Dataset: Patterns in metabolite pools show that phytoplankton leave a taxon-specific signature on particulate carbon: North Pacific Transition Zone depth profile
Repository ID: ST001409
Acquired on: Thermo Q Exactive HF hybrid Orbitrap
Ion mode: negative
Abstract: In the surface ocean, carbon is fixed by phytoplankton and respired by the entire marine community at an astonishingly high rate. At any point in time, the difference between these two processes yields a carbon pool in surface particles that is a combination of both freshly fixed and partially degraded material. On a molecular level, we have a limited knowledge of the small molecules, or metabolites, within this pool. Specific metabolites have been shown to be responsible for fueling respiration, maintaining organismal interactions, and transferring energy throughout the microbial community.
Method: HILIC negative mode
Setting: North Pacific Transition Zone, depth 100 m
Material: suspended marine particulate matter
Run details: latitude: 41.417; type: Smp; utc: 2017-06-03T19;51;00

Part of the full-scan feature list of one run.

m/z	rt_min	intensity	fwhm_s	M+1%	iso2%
350.868	12.67	1.0e5	6	-	-
144.975	12.68	1.0e5	12	-	-
174.909	12.68	9.1e4	14	-	-
163.062	12.70	1.3e5	7	-	-
120.056	12.72	9.2e4	7	-	-
216.830	12.72	7.9e4	18	-	-
157.015	12.73	8.3e4	13	-	-
89.023	12.75	2.1e5	113	-	-
132.029	12.76	3.7e5	9	-	-
116.928	12.76	3.2e5	7	-	-
131.035	12.76	1.6e5	22	-	-
135.944	12.76	1.2e5	47	-	-
61.027	12.78	3.4e5	48	-	-
60.979	12.78	1.7e5	21	-	-
180.926	12.78	1.2e5	24	-	-
88.039	12.78	9.3e4	9	-	-
61.005	12.79	1.6e5	6	-	-
227.559	12.79	1.3e5	9	-	-
199.170	12.79	1.1e5	8	-	-
61.002	12.81	4.6e5	5	-	-
81.045	12.81	1.3e5	7	-	-
173.828	12.81	1.2e5	18	-	-
86.024	12.81	1.1e5	18	-	-
74.024	12.81	1.1e5	11	-	-
80.974	12.81	1.0e5	13	-	-
116.934	12.83	3.8e5	53	-	-
115.039	12.83	2.6e5	119	-	-
145.051	12.84	3.6e5	15	-	-
92.024	12.84	2.5e5	5	-	-
82.029	12.84	2.4e5	18	-	-
148.051	12.84	1.9e5	19	-	-
134.035	12.84	1.6e5	8	-	-
123.055	12.84	1.4e5	19	-	-
85.028	12.84	8.5e4	12	-	-
98.024	12.86	1.3e5	48	-	-
88.003	12.87	1.2e5	13	-	-
60.974	12.90	1.9e5	29	-	-
195.811	12.92	2.3e5	7	-	-
237.125	12.92	1.3e5	34	-	-
132.056	12.94	4.4e5	15	-	-
213.784	12.94	2.5e5	37	-	-
144.975	12.94	1.2e5	12	-	-
92.927	12.95	3.3e5	41	-	-
108.937	12.95	1.4e5	78	-	-
211.786	12.95	1.4e5	53	-	-
228.932	12.95	6.7e4	8	-	-
150.067	12.97	1.8e5	11	-	-
120.056	12.97	1.2e5	21	-	-
133.051	12.97	1.2e5	12	-	-
226.054	12.98	9.9e4	21	-	-
60.870	13.01	4.7e5	8	-	-
118.040	13.01	1.2e5	9	-	-
186.078	13.03	9.7e4	8	-	-
166.957	13.03	7.5e4	7	-	-
143.071	13.04	9.9e4	30	-	-
60.870	13.06	4.8e5	4	-	-
61.009	13.06	1.8e5	86	-	-
163.062	13.06	1.1e5	12	-	-
138.019	13.06	1.0e5	26	-	-
81.045	13.07	1.3e5	7	-	-
134.035	13.09	1.7e5	12	-	-
173.828	13.09	1.5e5	28	-	-
351.042	13.09	1.3e5	19	-	-
262.908	13.09	1.1e5	12	-	-
93.034	13.12	2.6e5	18	-	-
215.781	13.12	1.9e5	26	-	-
61.004	13.12	1.7e5	10	-	-
61.027	13.15	2.9e5	15	-	-
60.979	13.15	1.8e5	10	-	-
350.868	13.15	1.4e5	9	-	-
157.015	13.17	1.0e5	11	-	-
147.029	13.23	3.8e5	10	-	-
123.055	13.24	2.2e5	5	-	-
82.040	13.24	1.1e5	11	-	-
120.037	13.26	2.2e5	5	-	-
102.027	13.26	1.9e5	6	-	-
77.054	13.28	3.2e5	8	-	-
158.008	13.29	7.6e4	8	-	-
180.926	13.31	1.3e5	51	-	-
81.045	13.31	1.1e5	12	-	-
61.009	13.32	1.8e5	14	-	-
60.979	13.32	1.3e5	6	-	-
228.932	13.32	1.2e5	16	-	-
60.974	13.34	1.5e5	19	-	-
166.957	13.34	1.2e5	13	-	-
60.967	13.35	2.3e5	9	-	-
60.948	13.37	3.9e5	18	-	-
133.013	13.37	1.3e5	4	-	-
88.003	13.37	1.2e5	11	-	-
157.015	13.37	1.2e5	8	-	-
284.269	13.37	7.0e4	8	-	-
129.091	13.38	1.6e5	134	-	-
188.939	13.38	1.0e5	11	-	-
174.909	13.38	8.6e4	6	-	-
96.959	13.41	3.7e5	89	-	-
134.035	13.41	1.2e5	7	-	-
91.039	13.41	8.1e4	7	-	-
133.051	13.41	7.6e4	6	-	-
100.970	13.43	1.4e5	14	-	-
122.035	13.43	1.3e5	6	-	-
